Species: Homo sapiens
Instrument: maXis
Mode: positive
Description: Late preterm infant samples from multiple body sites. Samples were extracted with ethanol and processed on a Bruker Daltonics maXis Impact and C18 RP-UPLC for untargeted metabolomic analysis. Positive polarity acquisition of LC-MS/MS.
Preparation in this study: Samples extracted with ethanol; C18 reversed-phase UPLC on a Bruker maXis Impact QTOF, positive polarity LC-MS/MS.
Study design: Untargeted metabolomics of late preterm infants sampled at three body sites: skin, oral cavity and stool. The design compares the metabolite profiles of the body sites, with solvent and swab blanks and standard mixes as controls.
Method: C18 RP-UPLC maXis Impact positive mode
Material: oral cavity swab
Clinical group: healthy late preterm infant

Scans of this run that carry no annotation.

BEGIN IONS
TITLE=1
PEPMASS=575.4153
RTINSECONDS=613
575.4194 100
447.2969 22
117.0907 19
337.1042 19
108.0869 17
115.0759 16
389.2506 15
157.1202 14
505.3344 14
563.3864 10
81.0334 10
87.0443 9
175.1358 9
573.4361 8
233.1747 8
261.1123 8
506.3374 7
572.0264 6
573.4078 6
137.1060 6
503.3203 6
99.0808 5
573.1767 5
365.1473 5
390.2563 5
195.1472 5
387.2350 4
313.2012 4
176.1393 4
END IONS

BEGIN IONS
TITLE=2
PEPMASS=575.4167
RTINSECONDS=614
575.4191 100
117.0904 25
108.0857 22
505.3355 17
137.1075 17
447.2964 17
157.1227 16
99.0800 15
389.2515 14
563.3876 14
115.0747 12
87.0448 12
337.1066 10
175.1341 10
166.1275 7
186.1223 6
572.0305 6
101.0958 6
506.3400 6
233.1779 5
564.3813 5
261.1112 5
331.2114 5
573.1804 5
371.2512 4
573.4021 4
313.2021 4
387.2401 4
265.1455 4
563.3363 4
157.0964 4
176.1370 4
261.1513 4
END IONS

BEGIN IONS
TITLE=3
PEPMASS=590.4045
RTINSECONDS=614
590.4050 100
174.0743 7
505.3390 6
563.3791 5
389.2552 5
249.0625 5
447.2944 4
203.0974 4
365.1472 4
232.1151 4
438.2873 4
155.0803 3
261.1370 3
247.0490 3
175.0698 3
313.2006 3
423.1928 3
204.0915 3
209.0325 2
99.0811 2
251.0591 2
506.3321 2
307.1089 2
380.2460 2
305.0907 2
175.1351 2
587.4178 2
588.4134 2
233.1157 2
207.0184 2
481.2419 2
539.2739 2
END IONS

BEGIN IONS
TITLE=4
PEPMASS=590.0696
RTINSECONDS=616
590.0699 100
563.3821 7
174.0734 6
447.2950 6
505.3350 5
203.0954 4
333.2077 4
155.0781 4
249.0646 4
232.1156 3
261.1360 3
481.2297 3
389.2527 3
247.0492 3
539.2763 2
496.3307 2
365.1488 2
117.0903 2
307.1014 2
209.0321 2
438.2920 2
175.0711 2
305.0910 2
423.1929 2
115.0753 2
448.2973 2
204.0913 2
207.0161 2
209.0120 2
313.2049 2
380.2505 2
233.1146 2
290.1512 1
END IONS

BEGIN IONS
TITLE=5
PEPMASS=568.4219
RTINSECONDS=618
411.3625 100
412.3685 21
117.0919 17
87.0440 15
115.0740 11
175.1328 10
99.0806 10
108.0876 6
157.1224 5
233.1747 5
282.2819 4
133.0851 4
177.1144 4
310.3112 4
411.2325 3
311.3116 2
411.3031 2
END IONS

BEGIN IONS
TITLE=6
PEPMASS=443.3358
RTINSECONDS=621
443.3358 100
315.1011 13
389.1730 8
441.3365 7
259.0375 6
179.0737 5
441.3808 4
333.1096 4
440.5175 3
149.1342 2
END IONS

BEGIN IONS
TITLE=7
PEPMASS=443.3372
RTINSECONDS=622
443.3363 100
389.1783 7
179.0698 7
441.3263 6
259.0363 5
315.1002 4
333.1034 4
441.3782 2
189.0079 2
END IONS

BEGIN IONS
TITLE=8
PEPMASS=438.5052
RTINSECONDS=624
438.5070 100
270.3197 3
END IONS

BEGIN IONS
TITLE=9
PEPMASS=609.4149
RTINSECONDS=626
609.4167 100
174.0713 6
505.3398 6
447.2945 6
232.1164 6
203.0932 5
563.3799 5
261.1360 5
115.0778 4
155.0798 4
389.2515 4
409.2693 3
117.0912 3
249.0614 3
209.0334 3
438.2899 3
481.2260 3
175.1347 3
175.0703 3
305.0909 3
247.0486 2
204.0938 2
448.2978 2
99.0793 2
365.1514 2
371.2383 2
438.7960 2
331.2125 2
313.2062 2
380.2440 2
END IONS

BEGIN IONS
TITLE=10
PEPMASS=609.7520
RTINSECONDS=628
609.7505 100
232.1152 7
203.0935 7
447.2939 6
249.0641 6
505.3383 5
174.0723 5
117.0909 5
563.3790 5
389.2553 4
247.0499 4
204.0934 4
423.1854 3
209.0341 3
438.2949 3
155.0819 3
307.1052 3
175.1352 3
467.3093 3
597.3206 3
365.1516 3
261.1331 3
251.0602 2
481.2290 2
409.2728 2
331.2096 2
175.0714 2
99.0808 2
380.2481 2
290.1593 2
305.0903 2
234.1101 2
END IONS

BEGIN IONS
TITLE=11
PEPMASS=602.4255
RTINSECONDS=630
447.2943 100
389.2517 71
438.2901 59
409.2706 58
117.0911 58
505.3362 56
467.3160 53
380.2469 47
563.3821 46
174.0737 39
175.1325 35
371.2422 33
496.3373 32
331.2094 32
313.1996 32
233.1772 32
438.7888 29
380.7525 29
115.0763 29
232.1156 27
448.2967 24
351.2267 23
525.3531 21
155.0801 21
409.7730 21
467.8105 21
157.1053 20
554.3705 19
342.2217 18
203.0948 18
99.0797 18
186.1239 16
365.1432 16
157.1237 15
503.3219 15
390.2594 14
END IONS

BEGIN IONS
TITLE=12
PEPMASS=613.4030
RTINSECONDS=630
610.0846 100
610.4215 58
609.7516 43
174.0728 25
249.0644 23
203.0942 20
610.7556 19
563.3779 16
447.2971 14
209.0327 12
481.2254 12
307.1078 11
505.3352 11
247.0482 11
232.1134 10
365.1467 10
423.1938 10
305.0894 9
261.1351 8
290.1589 7
204.0927 7
211.0275 7
175.0724 6
389.2528 6
117.0918 6
597.3190 6
251.0610 6
539.2769 6
183.0790 5
333.2095 5
425.1859 5
599.3115 5
262.1370 5
154.0591 5
611.0839 5
155.0796 5
END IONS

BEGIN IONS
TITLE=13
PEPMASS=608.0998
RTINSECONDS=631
174.0736 100
232.1166 69
203.0951 66
447.2910 54
389.2531 50
155.0793 48
505.3362 43
563.3804 41
117.0922 39
261.1365 34
249.0661 30
438.2873 30
409.2727 28
175.0721 27
448.2982 24
175.1353 22
157.1220 21
467.3133 21
423.1888 20
467.8134 20
481.2289 20
539.2723 19
307.1016 19
233.1770 18
496.8369 17
496.3334 16
262.1341 16
380.2510 16
605.4297 16
313.2024 15
371.2474 14
247.0491 14
390.2537 14
290.1586 14
233.1149 13
365.1449 13
END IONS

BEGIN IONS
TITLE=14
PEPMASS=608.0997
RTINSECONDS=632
174.0728 100
232.1157 92
203.0945 87
249.0648 72
447.2953 68
175.0690 68
389.2545 61
155.0797 60
117.0904 59
505.3351 54
261.1350 54
563.3798 51
233.1141 50
438.2870 48
371.2416 38
204.0912 38
380.2448 38
175.1346 32
539.2795 31
409.2698 30
331.2138 30
307.1080 29
365.1506 29
233.1752 26
351.2287 26
438.7905 25
186.1242 24
313.2019 24
99.0792 24
367.1422 23
157.1078 23
448.2965 21
467.8161 21
506.3365 21
END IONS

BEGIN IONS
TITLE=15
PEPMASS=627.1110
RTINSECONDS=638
624.0367 100
625.0434 19
623.0356 9
542.0163 8
505.3343 7
317.1735 7
467.3170 7
389.2525 7
203.0938 7
174.0734 6
621.4240 6
563.3821 6
447.2959 6
625.4988 6
249.0659 5
409.2633 5
117.0918 4
438.2877 4
175.1321 4
560.0187 4
623.9479 4
541.0125 3
232.1159 3
261.1363 3
262.1350 3
564.3916 3
496.3405 3
622.4319 3
477.9988 3
313.2014 3
467.8091 3
99.0814 3
204.0940 3
438.7971 3
540.0134 3
186.1244 3
END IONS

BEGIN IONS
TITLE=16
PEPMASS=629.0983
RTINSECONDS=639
629.1000 100
447.2929 10
621.4223 9
505.3379 9
389.2521 9
203.0942 7
563.3854 7
249.0655 6
317.1725 6
117.0916 6
438.2913 5
174.0740 4
233.1140 4
115.0758 4
380.2489 4
307.1104 4
261.1372 4
313.2040 4
409.2680 3
481.2316 3
467.3127 3
539.2763 3
209.0325 3
423.1884 3
496.3295 3
99.0791 3
351.2232 3
247.0555 3
496.8362 2
155.0793 2
626.5074 2
487.3263 2
END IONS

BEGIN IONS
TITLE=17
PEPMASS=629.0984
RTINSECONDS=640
629.0981 100
621.4188 9
447.2925 9
174.0727 9
317.1744 9
389.2532 7
505.3383 7
563.3784 7
467.3079 6
203.0949 5
232.1147 5
117.0906 5
409.2730 4
380.2478 4
186.1247 4
247.0492 4
467.8150 4
261.1356 4
438.2891 4
307.1053 3
539.2680 3
262.1357 3
233.1795 3
351.2308 3
155.0798 3
175.0712 3
249.0621 3
622.4220 3
175.1330 3
115.0738 3
342.2220 3
204.0916 3
506.3439 2
496.3337 2
525.3508 2
209.0316 2
END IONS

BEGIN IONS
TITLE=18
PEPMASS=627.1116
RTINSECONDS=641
624.0363 100
317.1749 12
625.0388 12
621.4188 11
203.0947 11
174.0730 11
232.1140 11
623.0352 11
505.3356 11
389.2523 10
117.0910 10
447.2934 10
563.3777 9
542.0115 9
409.2682 7
175.1340 7
438.2865 7
467.3142 6
380.2520 6
155.0785 6
233.1777 5
261.1335 5
525.3531 5
560.0284 5
99.0798 5
233.1123 4
539.2708 4
564.3867 4
186.1257 4
115.0758 4
445.2777 4
204.0917 4
438.7918 4
496.3357 4
625.4994 3
331.2143 3
END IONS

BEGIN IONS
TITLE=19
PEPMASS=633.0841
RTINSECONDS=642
629.4334 100
629.7672 92
630.1019 39
249.0635 30
174.0719 27
232.1152 21
447.2930 20
563.3786 20
621.4189 20
365.1481 19
629.0995 19
209.0326 18
539.2759 17
307.1063 17
203.0961 16
505.3360 16
247.0500 15
175.0708 14
251.0617 14
423.1882 14
305.0915 14
630.4347 13
117.0930 13
261.1371 12
622.4278 11
233.1134 10
347.1374 10
211.0285 10
597.3156 9
99.0806 9
317.1727 9
363.1347 9
599.3132 9
183.0750 8
405.1790 8
204.0936 7
END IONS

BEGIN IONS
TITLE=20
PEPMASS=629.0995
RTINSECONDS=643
629.0983 100
447.2959 8
505.3386 7
621.4183 7
563.3809 7
389.2515 6
203.0948 5
249.0638 5
174.0745 5
409.2723 4
117.0909 4
232.1160 4
438.2904 4
380.2506 3
209.0331 3
365.1487 3
331.2111 3
175.1342 3
525.3561 3
233.1145 3
247.0496 2
307.1080 2
467.3134 2
175.0701 2
371.2433 2
261.1331 2
622.4264 2
564.3809 2
99.0799 2
496.8313 2
496.3335 2
539.2765 2
313.2045 2
157.1233 2
115.0741 2
351.2292 2
END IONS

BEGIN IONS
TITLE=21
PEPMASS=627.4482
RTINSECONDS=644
624.0367 100
447.2936 41
505.3354 30
389.2536 29
563.3795 27
621.4256 27
203.0928 27
232.1149 25
117.0905 23
174.0732 21
625.0386 20
409.2668 18
467.3125 17
438.2924 17
233.1129 15
175.1343 15
380.2458 15
351.2279 14
155.0787 14
186.1251 13
525.3511 13
506.3437 13
261.1358 12
331.2107 11
313.1992 11
496.3342 10
307.1060 10
380.7520 9
99.0806 9
597.3169 9
233.1765 9
365.1510 8
409.7677 8
542.0170 8
622.4222 8
END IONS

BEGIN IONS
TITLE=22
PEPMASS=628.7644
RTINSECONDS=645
628.7639 100
447.2954 8
505.3368 7
232.1155 7
621.4174 7
389.2531 7
438.2924 6
117.0911 5
203.0932 5
563.3792 5
467.3099 5
380.2467 4
249.0633 4
174.0729 4
313.2014 3
175.1328 3
247.0486 3
409.2692 3
261.1371 3
496.3365 3
365.1488 3
155.0804 3
209.0327 3
331.2114 3
351.2282 2
157.1042 2
371.2393 2
99.0796 2
115.0756 2
307.1065 2
525.3486 2
157.1239 2
481.2356 2
539.2746 2
423.1876 2
204.0923 2
END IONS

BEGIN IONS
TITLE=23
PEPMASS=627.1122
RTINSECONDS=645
624.0371 100
505.3387 27
447.2943 24
389.2526 22
203.0930 20
621.4196 19
117.0909 19
174.0724 18
438.2939 18
563.3844 17
409.2714 17
467.3093 15
625.0400 14
232.1152 14
175.1345 14
155.0790 12
380.2495 12
186.1261 11
542.0123 11
175.0712 10
623.0336 10
351.2228 9
496.3359 9
313.1991 9
233.1765 9
215.1460 8
331.2130 8
371.2391 8
99.0794 8
539.2725 7
496.8325 7
157.1057 7
583.4002 7
115.0766 7
307.1074 7
261.1341 6
END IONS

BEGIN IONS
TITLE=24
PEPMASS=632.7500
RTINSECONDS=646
629.4345 100
629.7679 63
629.0991 54
630.1005 25
174.0731 19
249.0632 16
203.0935 14
621.4222 12
505.3345 12
563.3768 12
209.0319 10
247.0500 10
232.1164 10
481.2311 10
447.2965 9
307.1033 9
261.1358 9
539.2709 8
630.4422 8
423.1906 8
365.1478 8
175.0715 6
251.0591 6
305.0907 6
628.7667 6
183.0797 6
290.1572 6
309.0999 5
367.1418 5
204.0952 5
262.1364 4
597.3100 4
564.3789 4
155.0794 4
211.0287 4
389.2478 4
END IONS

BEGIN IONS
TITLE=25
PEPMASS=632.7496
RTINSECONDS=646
629.4318 100
629.7662 60
629.0996 51
630.1028 20
174.0737 19
249.0638 13
621.4199 13
563.3764 12
247.0484 11
209.0315 11
203.0940 9
307.1062 9
309.0994 8
505.3379 8
232.1149 8
481.2336 8
117.0916 7
423.1900 7
597.3141 7
204.0941 7
389.2519 6
628.7610 6
365.1501 6
539.2691 6
99.0813 6
447.2986 6
207.0181 6
211.0275 6
305.0912 6
261.1343 5
630.4409 5
154.0570 4
622.4311 4
425.1883 4
191.0234 4
290.1568 4
END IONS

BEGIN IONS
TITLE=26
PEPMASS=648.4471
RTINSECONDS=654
648.4449 100
337.1050 22
505.3354 8
447.2937 7
117.0906 7
174.0736 7
621.4242 7
563.3833 7
389.2536 6
438.2910 6
232.1160 5
203.0955 5
409.2717 5
467.3108 4
380.2453 4
261.1368 4
175.1332 3
496.3294 3
175.0714 3
99.0809 3
365.1500 3
233.1766 3
622.4249 3
496.8331 3
525.8580 3
338.1086 3
351.2313 3
564.3826 3
204.0911 2
331.2110 2
186.1265 2
371.2444 2
155.0795 2
481.2343 2
539.2787 2
525.3431 2
END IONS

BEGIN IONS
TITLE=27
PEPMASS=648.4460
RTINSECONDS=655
648.4468 100
337.1081 18
438.2900 9
563.3775 9
447.2941 9
505.3375 8
380.2489 8
409.2704 7
389.2518 7
621.4226 7
117.0910 6
175.1331 6
467.3115 5
203.0937 5
564.3802 4
496.3348 4
438.7883 4
313.1998 4
174.0739 4
622.4248 4
249.0624 4
232.1153 4
525.3483 4
233.1134 4
307.1043 4
157.1031 3
365.1471 3
506.3400 3
338.1118 3
351.2263 3
371.2415 3
175.0716 3
331.2072 3
204.0925 3
155.0796 3
448.3005 3
END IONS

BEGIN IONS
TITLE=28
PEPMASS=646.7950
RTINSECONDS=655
447.2933 100
505.3350 79
337.1081 74
438.2910 74
621.4236 67
380.2464 57
389.2516 55
563.3799 51
117.0918 49
525.3480 45
232.1157 45
186.1260 43
174.0722 42
438.7904 41
467.3104 40
175.1346 38
203.0948 34
261.1360 33
409.2679 33
155.0794 29
157.1052 26
351.2261 26
313.2010 26
496.3367 26
115.0754 25
467.8144 25
448.2983 24
622.4215 24
99.0804 24
331.2119 23
342.2209 22
525.8519 21
157.1245 20
409.7716 20
554.3806 19
487.3224 19
END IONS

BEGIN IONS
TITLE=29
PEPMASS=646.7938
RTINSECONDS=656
447.2965 100
389.2541 87
505.3365 84
337.1068 80
117.0908 73
621.4188 70
563.3777 67
467.3105 65
232.1155 63
409.2674 62
438.2904 55
99.0806 52
174.0728 49
155.0801 48
380.2458 40
175.1327 40
409.7705 38
525.3529 38
233.1125 37
496.3358 37
203.0934 37
371.2434 33
438.7935 31
233.1771 31
331.2103 30
506.3427 30
157.1039 29
351.2330 27
622.4212 26
115.0754 26
249.0633 25
448.2953 25
496.8365 25
313.2010 23
561.3570 22
467.8108 22
END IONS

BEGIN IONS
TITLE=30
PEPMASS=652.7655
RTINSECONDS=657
337.1066 100
649.1172 51
649.4495 44
174.0733 35
249.0630 30
203.0939 30
247.0471 25
307.1057 23
621.4210 23
649.7783 22
423.1915 21
481.2314 20
232.1162 19
338.1095 18
539.2729 18
597.3201 18
563.3798 17
261.1376 17
505.3369 16
209.0326 16
365.1455 14
204.0898 14
447.2955 14
175.0720 13
207.0161 12
233.1127 12
389.2531 12
251.0609 12
99.0813 11
622.4213 10
425.1821 10
347.1385 10
155.0797 9
309.1050 9
483.2275 9
599.3113 9
END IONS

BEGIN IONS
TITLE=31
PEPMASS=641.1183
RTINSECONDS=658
447.2950 100
117.0914 78
505.3348 76
389.2526 73
438.2926 67
409.2708 64
621.4220 50
563.3785 50
380.2500 49
467.3116 45
351.2284 44
496.3290 40
175.1345 34
525.3503 34
157.1035 34
438.7935 33
331.2141 32
496.8300 30
186.1252 29
233.1765 29
157.1215 27
467.8112 26
313.1996 23
409.7713 23
371.2393 22
506.3367 21
322.2066 21
99.0802 21
174.0754 21
342.2245 21
525.8523 20
448.2987 19
115.0755 19
429.2834 18
622.4246 18
503.3192 17
END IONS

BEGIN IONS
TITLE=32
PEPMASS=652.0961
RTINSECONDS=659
648.7812 100
648.4446 83
649.1161 65
337.1059 26
649.4474 20
249.0628 11
174.0738 11
307.1066 10
365.1476 9
621.4213 8
423.1879 8
649.7849 7
232.1146 7
563.3782 7
505.3351 6
209.0334 6
648.1094 6
247.0476 6
597.3126 6
175.0717 6
447.2950 6
481.2304 6
203.0921 6
251.0577 6
389.2541 5
338.1128 5
539.2753 5
261.1364 5
305.0902 5
367.1474 4
233.1154 4
204.0907 4
99.0817 4
117.0918 4
290.1600 4
211.0282 3
END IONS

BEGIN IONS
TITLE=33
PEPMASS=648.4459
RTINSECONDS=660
648.4458 100
389.2525 9
447.2957 9
621.4213 8
337.1075 8
563.3782 7
505.3361 6
409.2718 6
232.1143 5
174.0730 5
117.0912 5
438.2903 5
467.3113 4
380.2472 4
496.3337 4
203.0946 4
313.1994 4
467.8166 3
249.0648 3
175.1338 3
261.1372 3
409.7692 3
554.3779 3
622.4234 3
290.1565 3
539.2684 3
438.7917 3
564.3784 2
448.2998 2
525.3539 2
423.1934 2
186.1244 2
157.1036 2
233.1745 2
496.8313 2
380.7484 2
END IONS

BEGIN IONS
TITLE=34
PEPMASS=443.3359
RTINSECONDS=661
443.3362 100
389.1704 13
179.0699 11
315.0968 9
259.0351 6
333.1105 5
441.3218 4
343.1663 3
440.5117 2
143.0019 2
END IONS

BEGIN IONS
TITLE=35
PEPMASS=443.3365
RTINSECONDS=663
443.3361 100
389.1703 12
441.3190 8
315.0980 7
179.0683 7
259.0369 4
333.1081 4
343.1672 2
189.0089 2
109.1008 2
177.0288 2
133.1024 2
95.0862 2
END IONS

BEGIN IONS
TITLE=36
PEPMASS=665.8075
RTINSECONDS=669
447.2946 100
496.3324 83
175.1339 78
663.4653 70
409.2698 67
467.3141 66
505.3360 65
563.3792 62
117.0911 61
621.4180 60
380.2481 55
351.2249 55
313.2009 54
331.2079 53
186.1230 44
371.2426 41
389.2534 41
203.0952 39
409.7718 38
438.2935 37
387.2386 36
380.7470 36
157.1231 35
215.1474 35
99.0799 34
622.4254 33
438.7914 33
232.1143 32
496.8335 26
583.3976 24
342.7268 23
525.8552 23
554.3709 23
503.3180 23
END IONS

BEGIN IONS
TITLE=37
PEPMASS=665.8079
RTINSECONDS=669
505.3336 100
117.0916 92
447.2924 89
563.3792 89
621.4163 85
409.2708 80
467.3083 71
389.2516 71
663.4696 64
175.1337 54
438.2907 52
186.1250 51
380.2466 50
496.3372 50
496.8334 47
554.3736 45
232.1156 44
331.2112 43
525.3537 39
409.7733 34
622.4238 33
503.3252 32
203.0936 30
583.3818 28
351.2295 26
261.1323 26
99.0808 25
233.1735 25
506.3444 25
87.0451 25
174.0732 25
313.2024 24
115.0749 24
157.1055 24
448.2987 23
END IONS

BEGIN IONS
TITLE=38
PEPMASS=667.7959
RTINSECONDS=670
667.7937 100
621.4189 11
447.2946 9
505.3369 8
563.3808 8
389.2532 8
409.2675 7
467.3109 7
117.0914 6
438.2879 6
175.1323 5
496.3307 5
380.2478 5
157.1052 4
203.0927 4
525.8569 4
467.8169 4
503.3235 4
233.1734 4
438.7894 3
99.0799 3
371.2426 3
525.3505 3
174.0731 3
554.3747 3
313.2003 3
351.7316 3
423.1891 3
233.1122 3
506.3409 3
622.4319 3
157.1232 3
351.2281 3
232.1151 3
597.3164 3
261.1379 2
END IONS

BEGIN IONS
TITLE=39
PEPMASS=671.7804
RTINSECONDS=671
668.1273 100
668.4646 79
668.7960 45
667.7895 17
563.3781 17
203.0936 16
247.0496 13
174.0732 12
669.1364 12
505.3362 11
261.1352 11
365.1453 11
232.1139 10
597.3192 10
249.0666 10
307.1038 9
423.1917 9
621.4201 9
655.3553 9
447.2982 8
175.0713 8
117.0903 7
249.0431 7
481.2335 7
656.3558 7
309.1031 7
539.2791 6
622.4135 6
233.1125 6
209.0319 6
305.0910 6
331.2157 5
669.4633 5
191.0245 5
425.1887 5
347.1347 5
END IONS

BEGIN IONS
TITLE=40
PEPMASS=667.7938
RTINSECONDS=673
667.7938 100
447.2951 9
389.2511 8
621.4199 7
563.3824 7
438.2877 6
505.3365 6
117.0907 6
467.3108 6
409.2668 5
496.3302 5
380.2512 4
525.3539 4
175.1339 3
351.2282 3
99.0802 3
409.7752 3
203.0948 3
467.8113 3
174.0743 3
233.1763 3
186.1240 3
313.1999 3
622.4288 3
371.2446 2
380.7507 2
564.3860 2
249.0612 2
232.1143 2
331.2129 2
554.3698 2
155.0798 2
175.0703 2
438.7893 2
342.2212 2
115.0752 2
END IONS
